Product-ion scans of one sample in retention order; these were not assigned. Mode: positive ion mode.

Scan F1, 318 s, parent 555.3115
555.3115 999
553.2974 146
334.2089 69
333.2083 170
189.1689 200
164.0418 77
144.1059 91
133.1055 63
130.0560 176
85.0344 130

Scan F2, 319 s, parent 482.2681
354.2075 157
353.2034 654
336.1970 168
335.1924 999
317.1827 233
289.1945 241
245.1706 70
188.1476 116
176.1117 295
158.1017 115

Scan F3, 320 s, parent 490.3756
490.3752 999
481.2508 93
465.2527 74
463.2413 166
339.2570 114
335.1960 61
271.1827 56
255.1743 85
130.0911 51
85.0341 265

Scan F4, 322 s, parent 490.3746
490.3749 999
483.2660 175
466.2585 95
465.2539 424
463.2391 162
447.2435 231
429.2325 156
339.2553 93
255.1731 76
85.0334 310

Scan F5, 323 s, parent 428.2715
411.2237 210
373.2763 298
356.2689 265
355.2663 999
325.2407 112
287.2247 212
247.1732 114
159.1214 99
147.1214 135
85.0342 284

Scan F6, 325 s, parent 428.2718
411.2255 173
373.2765 146
356.2701 254
355.2664 999
325.2428 83
287.2264 141
213.1678 106
159.1215 88
147.1215 88
85.0342 267

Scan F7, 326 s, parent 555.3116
555.3115 999
333.2084 245
274.1145 75
203.1836 73
189.1679 70
183.0690 70
164.0421 88
144.1072 132
130.0911 153
85.0339 214

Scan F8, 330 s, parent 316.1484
258.0720 108
256.2675 107
240.0594 392
224.0654 122
222.0479 288
206.0523 134
196.0671 82
181.1087 76
180.1064 999
124.0788 81

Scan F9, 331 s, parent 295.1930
224.1282 171
203.1151 213
174.0978 153
163.0784 75
159.1230 74
154.0782 236
145.0745 82
123.0489 999
107.0919 85
95.0923 84

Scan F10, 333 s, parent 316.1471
258.0688 226
242.0731 97
240.0584 419
222.0467 202
204.0368 121
196.0701 110
181.1091 119
180.1062 999
138.0965 98
124.0809 104

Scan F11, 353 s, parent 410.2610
355.2645 755
337.2578 293
309.2611 999
215.1821 335
213.1668 349
161.1385 376
147.1207 344
145.1057 450
133.1062 314
121.1057 272

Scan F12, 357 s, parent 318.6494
282.0318 999
264.0214 428
256.0515 188
246.0112 263
240.0220 142
238.0410 288
222.0105 420
220.0313 207
204.0008 228
202.0234 145

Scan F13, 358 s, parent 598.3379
356.2698 244
355.2657 999
209.0680 119
208.0646 977
191.0566 77
190.0539 782
163.0626 93
162.0593 999
147.0682 88
146.0642 817

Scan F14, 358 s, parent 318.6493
282.0315 999
264.0205 464
256.0525 287
246.0114 230
240.0234 166
238.0427 346
222.0112 400
220.0308 188
204.0019 209
145.1052 159

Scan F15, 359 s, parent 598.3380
356.2684 217
355.2662 804
311.1412 75
297.1245 77
209.0672 118
208.0642 857
190.0540 588
163.0631 98
162.0595 999
146.0645 452

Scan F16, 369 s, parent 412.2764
395.2285 129
358.2847 244
357.2818 999
247.1733 142
215.1827 203
161.1369 204
149.1375 182
147.1210 179
135.1221 212
133.1051 125

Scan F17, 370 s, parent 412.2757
358.2847 224
357.2810 999
355.2665 140
247.1729 148
215.1829 144
201.1669 127
175.1522 147
161.1353 202
149.1360 168
147.1207 222

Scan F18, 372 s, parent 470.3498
470.3500 999
379.2501 100
361.2395 87
278.2216 80
277.2192 309
147.1213 87
144.1068 105
135.1223 130
121.1063 166
85.0343 444

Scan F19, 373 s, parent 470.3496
470.3494 999
379.2517 109
278.2226 91
277.2198 325
161.1373 87
149.1370 86
144.1064 147
135.1207 162
121.1058 154
85.0345 503

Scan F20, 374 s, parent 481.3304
481.3315 999
437.2676 31
398.2773 37
397.2720 102
341.2113 29
308.2875 25
307.2859 228
306.2827 590
184.0777 34
149.1006 34

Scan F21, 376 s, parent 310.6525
266.0369 999
248.0267 517
240.0574 317
238.0422 473
230.0179 236
222.0477 327
220.0327 264
202.0222 221
186.0277 185
123.0484 337

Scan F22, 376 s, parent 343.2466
343.2486 999
341.3631 9
335.1905 39
325.2243 20
302.2193 9
266.0367 9
247.0901 13
165.0936 11
133.1035 9
95.0923 16

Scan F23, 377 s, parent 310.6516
266.0370 999
248.0263 612
240.0589 238
238.0415 443
230.0164 268
222.0467 174
220.0321 275
204.0381 170
202.0217 209
123.0486 212

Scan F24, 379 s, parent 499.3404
499.3408 999
497.8085 103
497.3151 503
496.3129 15
479.3184 24
461.7963 35
461.2946 71
433.2787 24
333.2429 85
195.0082 55

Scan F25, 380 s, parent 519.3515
519.3518 899
517.3906 23
517.3506 17
467.2698 20
449.2597 35
431.2499 23
185.0809 44
184.0775 999
125.0056 40
86.1028 25

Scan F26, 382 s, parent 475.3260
475.3257 999
473.3201 20
467.2678 20
449.2590 60
431.2473 55
337.2764 64
337.2076 23
307.2924 24
306.2827 102
149.1025 23

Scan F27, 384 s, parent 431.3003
431.2995 999
413.2353 57
411.3293 190
357.2807 72
255.2122 105
227.1833 66
213.1674 66
161.1358 57
147.1228 73
145.1060 72

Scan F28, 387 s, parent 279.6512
216.9824 258
198.9713 340
184.0780 999
180.9618 299
154.9463 202
136.9359 238
131.0065 246
125.0049 335
112.9962 234
104.1123 467

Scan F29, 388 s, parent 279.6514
198.9725 316
184.0775 999
180.9630 201
172.9569 196
154.9462 226
136.9359 332
131.0074 264
125.0049 266
112.9962 242
104.1127 490

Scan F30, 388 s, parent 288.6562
234.0874 132
233.0847 999
195.0356 46
191.0735 57
184.0795 130
125.0057 49

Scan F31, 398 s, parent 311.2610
228.9878 367
184.0772 999
180.9661 597
167.0370 382
136.9392 410
133.1043 410
112.9973 441
104.1126 722
95.0919 819
81.0756 523

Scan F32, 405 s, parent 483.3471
483.3456 999
481.3310 161
481.2939 149
340.2940 22
339.2936 24
313.2782 41
308.3002 35
177.1164 20
133.0906 40
89.0659 34

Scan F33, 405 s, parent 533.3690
533.3672 999
531.3511 18
531.2903 12
530.3310 10
507.2650 9
497.8123 19
497.3255 66
355.2207 12
230.1249 10
131.0751 18

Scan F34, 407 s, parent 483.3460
483.3449 999
481.3285 282
481.2962 225
355.2183 39
337.2061 37
313.2751 78
309.2987 29
308.2972 39
188.0739 40
149.1015 35

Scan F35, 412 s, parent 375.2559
355.2188 106
337.2110 235
205.1259 68
191.1115 260
177.0984 116
163.0792 90
152.0834 129
151.0801 999
123.0854 86
123.0495 139

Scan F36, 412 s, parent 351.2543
351.2539 420
349.2370 289
335.1924 202
233.0022 236
209.0010 371
190.9905 357
172.9792 272
145.1052 135
116.9912 577
98.9806 999

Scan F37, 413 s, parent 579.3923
577.3920 364
386.3528 211
385.3499 559
368.3419 304
367.3393 999
259.2100 149
255.2146 148
241.1988 241
187.1530 146
141.0229 483

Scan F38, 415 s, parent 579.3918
577.8620 259
577.3931 850
386.3513 210
385.3508 644
368.3414 309
367.3390 999
255.2141 226
241.1989 187
187.1532 169
141.0234 479

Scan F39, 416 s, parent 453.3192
450.3590 241
417.2575 328
165.0940 473
161.1383 291
115.0418 999

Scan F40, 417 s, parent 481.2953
479.3128 171
318.2535 219
317.2470 999
187.0408 434
184.0770 723
181.0309 181
165.0950 335
125.0041 294
104.1124 612
86.1030 164

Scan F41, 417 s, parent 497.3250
497.3259 999
495.3085 71
479.3248 15
313.2807 12
185.0800 16
184.0771 231
147.1219 14
131.0750 17
104.1130 56
86.1020 18

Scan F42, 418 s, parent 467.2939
467.2948 999
465.2982 165
438.2953 55
292.3038 83
223.1151 52
189.1317 173
155.0161 126
149.1004 207
133.1069 74
121.1057 52

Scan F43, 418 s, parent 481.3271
481.3297 999
318.2511 73
317.2488 154
308.2962 69
224.0934 45
184.0772 162
181.0309 62
165.0944 71
125.0055 55
104.1120 117

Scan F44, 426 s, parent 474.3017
474.3007 999
439.2908 72
438.7908 204
438.2926 372
230.1210 41
205.1282 32
201.1008 51
165.0945 68
147.1230 48
131.0749 50

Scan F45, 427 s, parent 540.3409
540.3411 999
511.8393 16
505.3386 25
504.8358 61
504.3335 63
419.2277 19
177.1188 23
175.1370 24
133.0929 17
117.0977 32

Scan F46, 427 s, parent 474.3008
474.2996 999
439.2909 77
438.7896 215
438.2902 298
259.1404 41
230.1212 55
201.1004 49
165.0950 82
149.1001 33
131.0745 48

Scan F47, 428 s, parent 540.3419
540.3412 999
535.3149 26
511.3365 21
504.8316 27
504.3325 55
419.2266 31
299.2631 34
242.2881 19
133.0904 21
117.0967 19

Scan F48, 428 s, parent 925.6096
925.6082 309
924.0145 52
923.0142 257
922.0104 999
789.9913 17
677.9761 13
131.0753 12

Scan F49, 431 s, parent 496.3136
496.3128 999
493.2870 42
467.8160 37
467.3135 44
460.3068 26
449.2579 48
331.1791 25
184.0761 30
155.0147 74
116.0769 23

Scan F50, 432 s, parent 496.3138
496.3143 999
467.8082 33
467.3128 32
447.2641 24
389.2109 29
355.1846 24
331.1761 34
184.0758 33
155.0161 59
104.1125 27

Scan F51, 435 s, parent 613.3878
613.3882 999
578.3772 59
577.8787 127
577.3735 225
385.2263 21
355.2821 16
259.1429 22
194.1151 16
131.0752 168
117.0944 17

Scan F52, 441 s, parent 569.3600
569.3612 999
540.8574 23
540.3654 27
533.8518 15
533.3453 37
477.2695 20
361.1902 15
175.1355 16
165.0969 27
142.9435 36

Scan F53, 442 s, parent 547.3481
547.3484 999
523.3331 41
518.3443 34
511.3336 27
505.3191 34
487.2809 74
236.0779 60
184.0769 93
117.0963 36
104.1121 49

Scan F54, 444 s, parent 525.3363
525.3362 858
506.3645 55
496.3306 47
341.3057 40
258.1090 33
185.0826 51
184.0779 999
125.0041 89
104.1119 286
86.1016 55

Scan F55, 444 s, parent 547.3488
547.3488 999
523.3349 51
518.3387 24
505.3228 56
487.2788 76
433.2380 31
313.2033 28
236.0768 25
184.0789 108
104.1121 48

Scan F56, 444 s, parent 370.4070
370.4058 999
312.3661 65
230.2569 130
212.2439 188
184.2102 54

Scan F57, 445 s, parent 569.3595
569.3620 999
533.3491 80
533.3116 36
165.0954 38
142.9423 55
131.0745 51
117.0953 50

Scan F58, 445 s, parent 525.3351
525.3362 999
496.8368 42
496.3321 38
341.3102 48
258.1142 31
185.0794 58
184.0775 879
125.0049 43
104.1127 174
86.1017 31

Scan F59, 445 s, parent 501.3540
501.3557 999
499.3770 147
499.3260 144
499.2878 62
468.3127 61
467.8166 171
467.3129 338
131.0755 47

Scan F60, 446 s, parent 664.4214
664.4201 999
662.4491 30
661.4375 37
629.9102 32
629.4139 67
628.9108 190
628.4091 189
131.0751 232
103.0820 38

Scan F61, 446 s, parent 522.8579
505.3010 33
496.3302 85
341.3098 64
185.0798 47
184.0774 999
175.1389 37
125.0030 49
117.0969 31
104.1121 242
86.1009 54

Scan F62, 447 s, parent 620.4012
620.3945 999
585.3905 75
584.8856 160
584.3867 215
540.0067 28
353.2066 56
165.0965 28
157.1227 27
131.0754 175
103.0817 28

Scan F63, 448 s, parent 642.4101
642.4097 999
606.9045 119
606.3990 168
470.3696 115
469.3668 524
429.3778 40
199.0251 40
166.0999 32
165.0954 268
131.0750 185

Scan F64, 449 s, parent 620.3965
620.3961 999
617.4128 46
585.3878 64
584.8906 84
584.3874 138
371.2140 53
353.2003 62
175.1389 30
131.0743 99
103.0816 48

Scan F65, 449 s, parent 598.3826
598.3829 999
569.3866 21
563.3771 53
562.8704 70
562.3741 179
279.2332 30
194.1123 17
131.0759 83
121.1068 15
117.0943 22

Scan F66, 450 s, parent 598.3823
598.3821 999
569.3878 18
563.3795 35
562.8747 51
562.3693 82
175.1373 19
131.0761 63
117.0950 18
115.0795 14
103.0810 22

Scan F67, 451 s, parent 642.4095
642.4102 999
613.9059 21
613.4032 39
606.9005 19
606.3896 33
469.3666 102
175.1355 26
165.0968 52
131.0741 30
117.0959 43

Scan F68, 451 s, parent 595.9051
569.3777 314
563.3848 390
562.8776 643
562.3733 999
457.3324 364
233.1781 262
175.1387 420
157.1272 232
151.0792 269
117.0951 655

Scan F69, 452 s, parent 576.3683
576.3691 999
547.3689 27
541.3565 20
540.8610 53
540.3560 72
433.2407 17
291.2240 16
175.1379 38
131.0743 31
117.0979 21

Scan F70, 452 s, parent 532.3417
532.3424 999
497.3378 103
496.8357 216
496.3315 400
447.2943 22
259.1397 22
230.1226 26
131.0752 87
117.0959 19

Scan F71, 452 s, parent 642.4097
642.4078 999
613.4051 28
606.8734 27
606.3977 30
469.3635 74
449.2402 28
391.1961 32
175.1388 44
165.0962 93
117.0959 54

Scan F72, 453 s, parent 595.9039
569.3782 935
562.3713 999
535.3085 350
477.2716 377
419.2293 451
313.2046 469
175.1366 451
131.0751 682
117.0967 885
103.0435 481

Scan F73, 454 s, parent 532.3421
532.3424 999
505.3305 17
497.3342 129
496.8337 255
496.3299 446
447.2959 21
389.2473 24
259.1469 19
131.0746 77
117.0948 18

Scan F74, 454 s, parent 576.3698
576.3687 999
547.8687 26
540.8521 16
540.3565 20
433.2379 26
375.1971 15
276.0663 20
233.1776 15
175.1358 16
117.0948 29

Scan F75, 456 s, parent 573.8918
547.8688 493
547.3663 996
540.3568 595
491.2821 523
433.2432 918
276.0670 666
233.1790 459
175.1368 550
117.0966 999
103.0453 544

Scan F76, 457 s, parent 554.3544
554.3568 999
525.8509 21
525.3573 57
518.3453 24
447.2610 18
389.2121 18
313.2765 51
145.0873 25
117.0957 22
99.0849 20

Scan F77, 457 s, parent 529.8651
497.3409 84
496.8339 580
496.3359 999
496.2711 76
133.0941 90
131.0749 330

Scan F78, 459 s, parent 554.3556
554.3559 999
525.8560 33
525.3540 57
447.2573 15
389.2154 41
313.2828 19
313.2014 16
145.0898 36
117.0960 25
117.0588 15

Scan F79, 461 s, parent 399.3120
399.3105 999
337.2066 115
215.1852 29
147.1203 26
137.1369 28
135.1209 31
133.1083 54
109.1042 32
95.0916 53

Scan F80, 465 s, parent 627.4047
627.4028 999
598.8979 22
598.4003 30
593.3493 18
535.3149 17
477.2688 29
175.1358 26
157.1080 14
117.0958 41
103.0433 25

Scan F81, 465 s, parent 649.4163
649.4168 999
647.4174 25
620.4099 23
471.3856 20
463.2551 28
405.2112 26
335.2547 49
175.1375 34
117.0961 44
81.0369 21

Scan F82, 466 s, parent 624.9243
623.0305 235
622.0303 999
598.4006 195
477.2689 201
419.2253 194
389.2523 172
361.1844 170
233.1794 225
175.1386 382
117.0958 429

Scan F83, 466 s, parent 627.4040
627.4032 999
598.4029 17
593.3458 14
535.3089 17
477.2656 24
419.2311 18
361.1855 32
175.1373 22
157.1085 16
117.0956 23

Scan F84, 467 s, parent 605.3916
605.3890 999
576.8889 20
576.3894 21
459.2479 16
431.3859 16
375.1985 16
313.2016 19
175.1357 21
165.0957 134
117.0963 29

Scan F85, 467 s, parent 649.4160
649.4154 999
647.4156 49
637.3780 31
620.4131 34
472.3834 27
471.3843 81
335.2589 30
175.1392 30
157.1079 48
117.0958 46

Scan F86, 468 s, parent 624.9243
623.0237 156
622.0295 999
621.9213 131
621.4164 219
598.3965 231
593.3555 140
477.2704 135
361.1876 120
175.1383 236
117.0955 259

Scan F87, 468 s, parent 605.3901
605.3899 999
576.3841 19
549.3262 22
491.2857 19
375.2027 20
265.0469 20
175.1364 20
165.0957 55
117.0962 33
103.0453 23

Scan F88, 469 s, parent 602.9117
576.8953 559
576.3979 603
429.2853 458
375.2021 476
265.0486 508
175.1370 893
165.0958 999
157.1287 431
117.0961 875
103.0449 520

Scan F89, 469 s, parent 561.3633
561.3624 999
559.3777 47
558.6915 38
558.3566 69
558.0182 32
526.8654 41
526.3561 104
525.8575 267
525.3522 515
131.0749 68

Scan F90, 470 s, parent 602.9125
599.9051 652
599.3916 537
459.2440 623
433.2436 677
375.2017 999
339.2968 776
175.1389 797
165.0945 714
117.0955 726
99.0858 578

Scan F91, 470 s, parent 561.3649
561.3642 999
559.3655 68
558.6913 71
558.3538 80
558.0205 54
526.3524 102
525.8574 254
525.3542 432
131.0748 85
117.0960 53

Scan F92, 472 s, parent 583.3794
583.3770 999
554.8779 34
554.3762 40
447.2600 40
389.2198 23
339.2909 66
331.1767 20
175.1363 33
145.0893 35
117.0954 24

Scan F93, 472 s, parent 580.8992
554.8779 379
554.3785 999
547.3730 262
505.3036 420
447.2947 272
447.2556 283
339.2930 644
145.0895 500
131.0783 290
117.0960 830

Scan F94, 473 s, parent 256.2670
256.2676 999
172.1745 27
144.1418 24
116.1126 57
102.0963 113
88.0811 64

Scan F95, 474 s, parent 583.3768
583.3766 999
555.3778 17
554.8754 30
554.3811 33
447.2604 22
389.2089 15
339.2934 25
331.2109 15
145.0908 19
117.0963 24

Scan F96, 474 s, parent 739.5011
737.9891 732
737.4880 999
460.3633 77
459.3598 212
263.1422 245
233.1693 75
120.0857 186
117.0964 59
116.0755 152
86.1024 204

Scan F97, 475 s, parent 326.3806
326.3799 999
186.2263 166

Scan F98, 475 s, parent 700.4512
700.4494 999
507.2758 18
449.2315 24
233.1776 23
186.1268 17
175.1376 45
157.1281 20
131.0745 19
117.0960 72
115.0779 16

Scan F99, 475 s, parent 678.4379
678.4367 999
676.4136 31
642.9313 23
389.2486 24
347.1677 33
313.1978 27
233.1741 32
157.1278 35
117.0972 46
108.0926 26

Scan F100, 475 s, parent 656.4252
656.4240 999
620.9122 28
620.4163 39
389.2448 18
331.2219 20
233.1783 22
157.1261 18
131.0758 41
117.0961 62
103.0455 20

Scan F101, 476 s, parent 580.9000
579.3528 222
577.3927 409
554.8758 322
554.3666 691
389.2511 305
389.2126 294
345.1924 219
340.2955 345
339.2962 999
145.0899 717

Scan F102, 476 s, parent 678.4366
678.4366 999
649.9409 19
637.3813 20
521.2986 21
233.1786 30
175.1369 54
157.1289 21
157.1087 20
117.0958 49
103.0442 18

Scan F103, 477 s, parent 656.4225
656.4257 999
627.4237 21
593.3501 19
535.3068 15
313.2003 16
303.1425 16
175.1380 30
131.0760 15
117.0955 73
103.0439 22

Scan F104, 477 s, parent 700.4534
700.4513 999
681.4039 17
671.4440 19
623.3642 20
449.2427 15
447.2934 16
389.2474 28
175.1368 37
157.1088 15
117.0957 51

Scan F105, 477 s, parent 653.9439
627.4249 432
593.3503 394
535.3052 394
477.2731 466
389.2567 495
361.1876 475
233.1775 437
175.1378 829
117.0960 999
103.0428 432

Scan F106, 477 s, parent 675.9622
672.9480 421
672.4508 679
649.9327 347
649.4417 388
521.2903 530
405.2091 450
175.1386 609
157.1083 355
117.0969 999
103.0438 487

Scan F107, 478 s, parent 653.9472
651.3897 778
627.4265 609
535.3174 494
477.2753 550
419.2256 632
361.1857 599
175.1369 999
157.1081 611
117.0957 933
103.0458 526

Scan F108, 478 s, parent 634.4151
634.4105 999
607.3681 18
598.4011 18
491.2849 29
433.2375 21
233.1819 21
175.1375 30
117.0960 40
115.0818 23
103.0444 17

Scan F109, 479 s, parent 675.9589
672.9522 392
672.4485 999
649.9329 206
579.3378 214
521.2920 192
175.1339 345
157.1276 214
157.1112 199
117.0971 349
108.0885 178

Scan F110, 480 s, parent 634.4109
634.4111 999
605.9133 30
605.4090 28
433.2436 23
389.2523 27
375.2028 23
175.1359 37
117.0960 36
103.0446 24
87.0501 21

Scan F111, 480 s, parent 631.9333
607.3629 568
605.4159 407
549.3262 379
491.2853 476
433.2462 580
389.2512 449
375.2019 746
175.1381 999
157.1275 615
117.0965 959

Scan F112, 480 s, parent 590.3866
590.3840 999
555.3773 119
554.8787 175
554.3735 339
447.2991 20
411.3603 37
389.2448 22
331.2108 19
313.2055 19
131.0747 88

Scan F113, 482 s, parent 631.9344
628.9209 484
628.4237 759
607.3694 595
605.4050 715
549.3224 605
491.2920 565
433.2536 548
375.1981 498
175.1387 632
117.0952 999

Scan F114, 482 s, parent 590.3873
590.3857 999
587.5557 41
555.3694 117
554.8773 265
554.3739 392
447.2953 40
389.2489 41
175.1343 45
131.0768 96
117.0954 55

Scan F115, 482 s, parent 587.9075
555.3796 158
554.8731 917
554.3760 999
505.3338 248
389.2573 184
175.1379 203
161.1374 160
131.0759 424
117.0960 200

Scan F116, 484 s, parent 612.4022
612.3974 999
583.8979 43
583.3917 30
576.3858 20
563.3502 17
447.2634 18
389.2165 19
279.2364 40
117.0963 26
117.0615 18

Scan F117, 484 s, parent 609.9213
607.0555 606
583.8986 789
583.3895 897
505.3004 816
447.2584 638
175.1369 914
131.0756 794
117.0953 999
117.0589 584
99.0839 740

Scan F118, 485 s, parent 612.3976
612.3981 999
583.8978 30
583.3978 32
505.3051 40
447.2585 37
389.2248 25
279.2354 30
233.1805 22
117.0962 66
117.0591 24

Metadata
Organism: Mus musculus
Acquired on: impact
Study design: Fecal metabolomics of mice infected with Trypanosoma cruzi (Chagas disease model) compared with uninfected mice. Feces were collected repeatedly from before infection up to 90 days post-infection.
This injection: treatment: uninfected control; latitude and longitude as deposited: 32.84 N, 117.26 W; infection phase: post; time: day 64 post-infection; method: LC-MS C18 positive ESI, maXis Impact; material: feces; health: healthy; extract: 50% methanol
Keywords: Chagas, fecal, Trypanosoma cruzi
Repository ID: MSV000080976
